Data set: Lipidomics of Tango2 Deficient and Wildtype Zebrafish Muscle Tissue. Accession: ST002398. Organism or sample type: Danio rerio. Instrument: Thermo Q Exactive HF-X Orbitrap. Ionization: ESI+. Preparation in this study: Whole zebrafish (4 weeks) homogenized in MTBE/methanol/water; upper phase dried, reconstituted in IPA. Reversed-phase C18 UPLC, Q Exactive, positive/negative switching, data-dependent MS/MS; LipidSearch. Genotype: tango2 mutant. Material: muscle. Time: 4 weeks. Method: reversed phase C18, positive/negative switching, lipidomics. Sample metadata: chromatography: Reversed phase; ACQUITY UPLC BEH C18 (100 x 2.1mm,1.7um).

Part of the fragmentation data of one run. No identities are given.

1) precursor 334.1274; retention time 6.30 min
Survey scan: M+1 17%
# mz	INTENSITY %
294.1151	100
314.1213	74
334.1276	35

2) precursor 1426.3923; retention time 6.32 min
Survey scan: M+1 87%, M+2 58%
# mz	INTENSITY %
149.0450	29
167.0556	56
221.0850	30
225.0431	68
239.0953	91
240.0965	22
281.0524	13
285.0099	34
299.0622	100
300.0629	26
301.0603	15
355.0706	63
356.0705	19
357.0699	13
359.0289	62
360.0301	25
415.0383	14
429.0897	16

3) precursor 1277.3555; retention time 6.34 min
# mz	INTENSITY %
91.0577	15
149.0449	25
167.0558	51
221.0849	23
225.0433	56
239.0952	81
240.0963	18
281.0499	11
285.0100	30
299.0623	100
300.0620	27
344.9773	16
355.0705	56
356.0724	21
359.0289	64
360.0303	22
415.0369	14
429.0909	16

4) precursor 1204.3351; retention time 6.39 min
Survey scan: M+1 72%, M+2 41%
# mz	INTENSITY %
91.0580	32
149.0450	25
167.0557	52
221.0850	25
225.0434	60
239.0951	84
240.0963	17
285.0101	23
299.0620	100
300.0631	28
301.0601	24
355.0707	52
356.0709	22
359.0290	74
360.0289	23
361.0269	21
415.0348	15
429.0896	14

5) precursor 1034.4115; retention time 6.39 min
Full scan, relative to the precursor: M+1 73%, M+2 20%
# mz	INTENSITY %
107.0496	6
135.0807	100
161.0603	6
211.1119	15
251.1434	54
255.1019	69
295.1333	90
345.1860	13
461.2493	5
509.1952	11
549.2292	20
585.2260	5
625.2637	8
763.2963	6
803.3176	5
839.3224	10
879.3472	8
973.3964	40

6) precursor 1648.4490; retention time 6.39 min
# mz	INTENSITY %
149.0453	30
167.0557	56
221.0850	34
225.0430	78
226.0443	13
239.0953	100
240.0962	20
281.0515	12
285.0103	30
299.0620	100
300.0629	24
344.9764	13
355.0700	52
356.0701	16
359.0292	60
360.0305	17
415.0391	14
429.0900	13

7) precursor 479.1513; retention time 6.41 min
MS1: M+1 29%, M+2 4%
# mz	INTENSITY %
97.0112	100
479.1526	7

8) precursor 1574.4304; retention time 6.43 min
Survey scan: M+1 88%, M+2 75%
# mz	INTENSITY %
149.0450	26
167.0556	59
221.0844	34
225.0432	70
239.0952	100
240.0963	20
281.0522	12
285.0097	32
299.0620	100
300.0625	21
301.0597	13
344.9781	14
355.0704	63
356.0709	19
359.0284	63
360.0306	21
361.0273	12
429.0877	17

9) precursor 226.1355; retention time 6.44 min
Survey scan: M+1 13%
# mz	INTENSITY %
184.0890	1
208.1239	1
218.8276	1
226.1357	100

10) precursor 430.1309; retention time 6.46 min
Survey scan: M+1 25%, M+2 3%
# mz	INTENSITY %
97.0112	100
430.1319	5

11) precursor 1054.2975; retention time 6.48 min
# mz	INTENSITY %
73.0475	54
91.0580	31
149.0452	31
167.0556	45
221.0844	24
225.0433	49
239.0952	76
281.0517	13
285.0102	38
299.0619	100
341.0184	9
344.9768	18
355.0701	98
359.0285	69
400.9841	7
415.0361	25
418.9974	13
429.0896	16

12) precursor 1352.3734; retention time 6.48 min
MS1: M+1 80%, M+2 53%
# mz	INTENSITY %
149.0450	35
167.0556	63
221.0845	31
225.0433	77
239.0951	100
240.0957	24
281.0518	17
285.0100	32
299.0620	99
300.0630	27
301.0585	18
344.9746	14
355.0699	72
356.0720	20
359.0291	75
360.0288	25
415.0389	17
429.0897	16
